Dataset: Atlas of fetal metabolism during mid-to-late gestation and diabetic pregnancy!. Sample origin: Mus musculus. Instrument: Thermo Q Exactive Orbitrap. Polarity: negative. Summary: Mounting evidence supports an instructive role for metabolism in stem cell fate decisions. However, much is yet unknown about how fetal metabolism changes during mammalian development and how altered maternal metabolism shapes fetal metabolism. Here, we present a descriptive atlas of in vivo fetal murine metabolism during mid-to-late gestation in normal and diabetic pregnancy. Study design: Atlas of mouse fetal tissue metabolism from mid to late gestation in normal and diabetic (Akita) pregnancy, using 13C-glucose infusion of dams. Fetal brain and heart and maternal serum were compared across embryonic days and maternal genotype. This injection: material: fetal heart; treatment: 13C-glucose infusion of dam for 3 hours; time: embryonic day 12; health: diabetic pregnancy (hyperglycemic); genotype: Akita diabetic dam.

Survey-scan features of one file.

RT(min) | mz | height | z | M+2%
8.57 | 613.1365 | 2.6e5 | 1 | 11
8.62 | 117.0176 | 9.1e6 | - | -
8.62 | 118.0210 | 1.6e6 | 1 | 6
8.62 | 119.0243 | 7.5e5 | 1 | -
8.62 | 426.0200 | 5.9e5 | 1 | -
8.62 | 243.0261 | 4.3e5 | 1 | -
8.62 | 73.0279 | 2.6e5 | - | -
8.68 | 140.0100 | 7.0e6 | 1 | 1
8.68 | 145.0124 | 6.0e5 | - | -
8.68 | 78.9574 | 5.7e5 | - | -
8.78 | 140.0101 | 1.1e7 | 1 | 1
8.78 | 281.0295 | 1.5e6 | 1 | -
8.78 | 182.0079 | 3.1e5 | 1 | -
8.83 | 145.0125 | 1.8e6 | 1 | 11
8.83 | 303.0114 | 4.5e5 | 1 | -
8.83 | 347.0380 | 4.5e5 | 1 | -
8.83 | 161.9920 | 3.1e5 | - | -
8.83 | 444.0297 | 2.6e5 | - | -
8.89 | 229.0104 | 4.5e5 | 1 | 13
8.94 | 333.0576 | 8.5e5 | 1 | 3
8.94 | 103.0020 | 7.3e5 | 1 | -
8.94 | 194.9953 | 2.8e5 | - | -
8.99 | 154.0604 | 7.4e5 | 1 | -
8.99 | 203.0658 | 2.9e5 | 1 | -
9.10 | 133.0125 | 2.7e7 | - | -
9.10 | 179.0545 | 2.7e6 | 1 | 1
9.10 | 445.0508 | 1.4e6 | 1 | 3
9.17 | 134.0159 | 6.1e6 | 1 | 11
9.17 | 135.0192 | 2.8e6 | - | -
9.17 | 115.0020 | 2.4e6 | 1 | 6
9.17 | 166.0526 | 1.3e6 | - | -
9.22 | 165.0176 | 7.7e6 | 1 | 1
9.22 | 259.0212 | 1.3e6 | 1 | 11
9.22 | 189.0500 | 5.6e5 | 1 | -
9.27 | 289.0317 | 1.1e6 | 1 | 18
9.43 | 135.0281 | 6.7e6 | 1 | 1
9.43 | 207.0131 | 4.2e6 | 1 | -
9.43 | 565.0446 | 1.3e6 | 1 | 22
9.43 | 181.0127 | 4.5e5 | 1 | -
9.43 | 314.0172 | 4.2e5 | 1 | 4
9.49 | 195.9905 | 1.6e6 | 1 | 4
9.49 | 404.0119 | 4.1e5 | 1 | -
9.54 | 124.0057 | 5.0e5 | - | -
9.54 | 152.0005 | 2.7e5 | - | -
9.60 | 362.0490 | 5.0e5 | 1 | 7
9.66 | 175.0344 | 2.8e5 | - | -
9.71 | 259.0212 | 2.9e6 | 1 | 12
9.71 | 265.0413 | 4.7e5 | - | -
9.71 | 198.9868 | 3.3e5 | 1 | -
9.71 | 262.0312 | 3.2e5 | 1 | 20
9.95 | 303.0819 | 6.6e5 | 1 | 3
10.06 | 88.9863 | 4.0e5 | - | -
10.12 | 289.0664 | 7.5e5 | 1 | -
10.12 | 200.9847 | 6.5e5 | 1 | 4
10.18 | 611.1414 | 5.5e6 | 1 | 10
10.18 | 305.0672 | 1.1e6 | 2 | -
10.18 | 633.1236 | 7.1e5 | 1 | 9
10.18 | 209.0287 | 5.2e5 | 1 | -
10.29 | 88.9864 | 1.0e7 | 1 | 1
10.29 | 200.9637 | 8.3e5 | 1 | -
10.29 | 96.9584 | 4.8e5 | - | -
10.29 | 110.9683 | 4.2e5 | - | -
10.45 | 96.9584 | 5.4e6 | - | -
10.45 | 138.9689 | 7.4e5 | - | -
10.45 | 166.9734 | 3.6e5 | 1 | -
10.51 | 194.9259 | 3.8e6 | - | -
10.51 | 216.9079 | 6.9e5 | - | -
10.51 | 118.9404 | 5.0e5 | - | -
10.51 | 196.9216 | 3.3e5 | - | -
10.51 | 98.9542 | 2.7e5 | - | -
10.67 | 191.0181 | 4.6e5 | 1 | -
10.74 | 173.0075 | 7.9e5 | 1 | 10
10.74 | 129.0176 | 3.1e5 | - | -
10.79 | 94.9790 | 8.6e5 | - | -
10.79 | 189.0388 | 3.4e5 | 1 | -
10.91 | 166.0527 | 1.5e6 | - | -
10.91 | 175.0232 | 6.4e5 | 1 | -
10.91 | 100.9839 | 4.2e5 | - | -
10.91 | 209.0076 | 2.8e5 | 1 | -
11.19 | 131.0809 | 2.9e5 | 1 | -
11.30 | 117.0176 | 3.7e5 | 1 | -
11.42 | 240.8694 | 4.5e5 | - | -
11.42 | 238.8687 | 3.1e5 | - | -
11.42 | 237.8698 | 3.0e5 | - | -
11.42 | 234.8708 | 2.7e5 | - | -
11.59 | 579.0240 | 5.1e5 | 1 | 21
11.93 | 166.0527 | 1.4e6 | - | -
11.98 | 194.9043 | 1.1e6 | - | -
12.04 | 116.9269 | 2.4e6 | - | -
12.10 | 143.9139 | 2.7e5 | - | -
12.38 | 209.0077 | 1.6e6 | 1 | -
12.49 | 145.0965 | 3.5e6 | 1 | -
12.49 | 169.0966 | 3.5e5 | 1 | -
12.49 | 313.1843 | 2.8e5 | 1 | -
12.49 | 185.0890 | 2.7e5 | 1 | -
13.03 | 173.1028 | 3.9e6 | 1 | -
13.03 | 195.0847 | 6.3e5 | 1 | -
13.03 | 131.0809 | 2.7e5 | 1 | -
13.31 | 166.0527 | 1.3e6 | - | -
13.60 | 187.1184 | 4.0e5 | 1 | -
13.65 | 166.0527 | 1.4e6 | - | -
13.94 | 166.0527 | 1.4e6 | - | -
13.94 | 238.8904 | 1.1e6 | - | -
13.94 | 260.8724 | 2.7e5 | - | -
14.29 | 318.8564 | 7.2e5 | - | -
14.93 | 94.9914 | 2.7e5 | - | -
15.34 | 166.0527 | 1.5e6 | - | -
15.34 | 100.9839 | 4.2e5 | - | -
15.56 | 94.9914 | 3.4e5 | - | -
15.68 | 166.0527 | 1.5e6 | - | -
16.14 | 166.0527 | 1.5e6 | - | -
16.14 | 100.9839 | 4.2e5 | - | -
16.65 | 166.0527 | 1.4e6 | - | -
16.70 | 94.9914 | 4.3e5 | - | -
17.10 | 166.0527 | 1.4e6 | - | -
17.22 | 94.9914 | 4.7e5 | - | -
18.17 | 367.8801 | 9.6e5 | - | -
18.23 | 347.8840 | 1.0e6 | 1 | -
18.23 | 930.6853 | 3.9e5 | 1 | 6
18.23 | 579.8070 | 3.1e5 | 1 | -
18.29 | 100.9839 | 1.7e7 | 1 | 1
18.29 | 824.7215 | 6.3e5 | 1 | 4
18.29 | 718.7573 | 5.4e5 | 1 | -
18.29 | 665.7751 | 3.7e5 | 1 | -
18.29 | 685.7702 | 2.6e5 | 1 | -
18.35 | 400.8658 | 2.9e6 | 1 | 2
18.35 | 612.7932 | 8.2e5 | 1 | 2
18.35 | 506.8292 | 5.2e5 | - | -
18.35 | 559.8113 | 4.0e5 | 1 | -
18.40 | 100.9839 | 2.0e7 | 1 | 1
18.40 | 122.9658 | 1.9e7 | 1 | 1
18.40 | 188.9377 | 1.4e7 | 1 | 1
18.40 | 228.9304 | 9.9e6 | 1 | 1
18.40 | 166.9557 | 7.7e6 | 1 | 1
18.40 | 184.9661 | 6.3e6 | 1 | 1
18.40 | 140.9764 | 5.4e6 | 1 | 1
18.40 | 162.9584 | 5.2e6 | 1 | 1
18.40 | 206.9483 | 4.3e6 | 1 | 1
18.40 | 294.9021 | 4.0e6 | 1 | 2
18.40 | 144.9737 | 3.3e6 | 1 | 1
18.40 | 334.8945 | 2.8e6 | 1 | 2
18.40 | 312.9127 | 1.2e6 | 1 | 2
18.40 | 171.9587 | 1.1e6 | 1 | -
18.40 | 272.9205 | 1.0e6 | 1 | -
18.40 | 440.8581 | 7.2e5 | 1 | 4
18.40 | 80.0101 | 5.8e5 | - | -
18.40 | 145.9817 | 5.4e5 | - | -
18.40 | 96.9866 | 4.2e5 | - | -
18.40 | 277.9233 | 2.9e5 | - | -
18.40 | 75.0072 | 2.8e5 | - | -
18.40 | 99.9999 | 2.7e5 | - | -
18.57 | 408.8529 | 2.9e5 | - | -
18.63 | 416.8398 | 7.0e5 | - | -
18.63 | 310.8761 | 6.8e5 | - | -
18.63 | 350.8683 | 5.0e5 | - | -
18.69 | 244.9044 | 1.1e6 | 1 | 7
18.69 | 139.9738 | 4.5e5 | - | -
18.69 | 432.8135 | 4.0e5 | - | -
18.75 | 204.9117 | 2.8e6 | 1 | 6
18.75 | 326.8499 | 4.4e5 | - | -
18.75 | 448.7875 | 2.8e5 | - | -
18.75 | 366.8421 | 2.6e5 | - | -
18.86 | 200.9403 | 1.3e6 | - | -
18.86 | 260.8785 | 9.7e5 | - | -
18.86 | 156.9503 | 7.9e5 | - | -
18.86 | 304.8681 | 2.8e5 | - | -
18.92 | 138.9397 | 5.3e6 | 1 | 7
18.92 | 72.9681 | 4.8e6 | - | -
18.92 | 220.8858 | 4.3e6 | 1 | 14
18.92 | 182.9298 | 3.1e6 | 1 | 6
18.92 | 342.8236 | 4.7e5 | - | -
18.92 | 282.8863 | 2.6e5 | - | -
18.98 | 116.9578 | 1.9e7 | 1 | 7
18.98 | 160.9477 | 7.2e6 | 1 | 8
18.98 | 198.9037 | 4.6e6 | 1 | 14
18.98 | 236.8597 | 3.1e6 | 1 | 21
18.98 | 154.9138 | 3.0e6 | 1 | 13
18.98 | 139.9738 | 1.8e6 | - | -
18.98 | 95.9840 | 1.6e6 | 1 | 7
18.98 | 276.8523 | 8.5e5 | - | -
18.98 | 216.9143 | 8.1e5 | - | -
18.98 | 320.8417 | 6.1e5 | 1 | 23
18.98 | 260.9044 | 5.3e5 | - | -
18.98 | 298.8601 | 4.6e5 | 1 | 22
18.98 | 358.7977 | 4.1e5 | - | -
18.98 | 292.8263 | 3.0e5 | - | -
18.98 | 172.9243 | 2.7e5 | - | -
19.03 | 336.8158 | 5.5e5 | - | -
19.03 | 74.9662 | 3.6e5 | - | -
19.15 | 72.9681 | 4.8e6 | - | -
19.26 | 100.9839 | 2.0e6 | - | -
19.83 | 94.9914 | 4.7e5 | - | -
20.12 | 166.0527 | 1.3e6 | - | -
20.18 | 100.9840 | 5.5e5 | - | -
20.41 | 122.9659 | 2.8e5 | - | -
21.22 | 166.0527 | 1.5e6 | - | -
21.22 | 94.9914 | 6.2e5 | - | -
22.86 | 283.2629 | 1.4e6 | 1 | 2
22.86 | 94.9913 | 3.9e5 | - | -
22.92 | 116.9268 | 4.2e5 | - | -
23.56 | 137.9388 | 3.4e5 | - | -
23.80 | 135.9434 | 1.0e6 | - | -
23.92 | 166.0527 | 3.0e6 | - | -
23.98 | 137.9388 | 3.9e5 | - | -
25.66 | 166.0527 | 3.5e6 | - | -
26.61 | 100.9839 | 3.2e5 | - | -
27.12 | 101.0591 | 3.9e5 | - | -
27.59 | 100.9839 | 3.3e5 | - | -
27.87 | 100.9839 | 3.2e5 | - | -
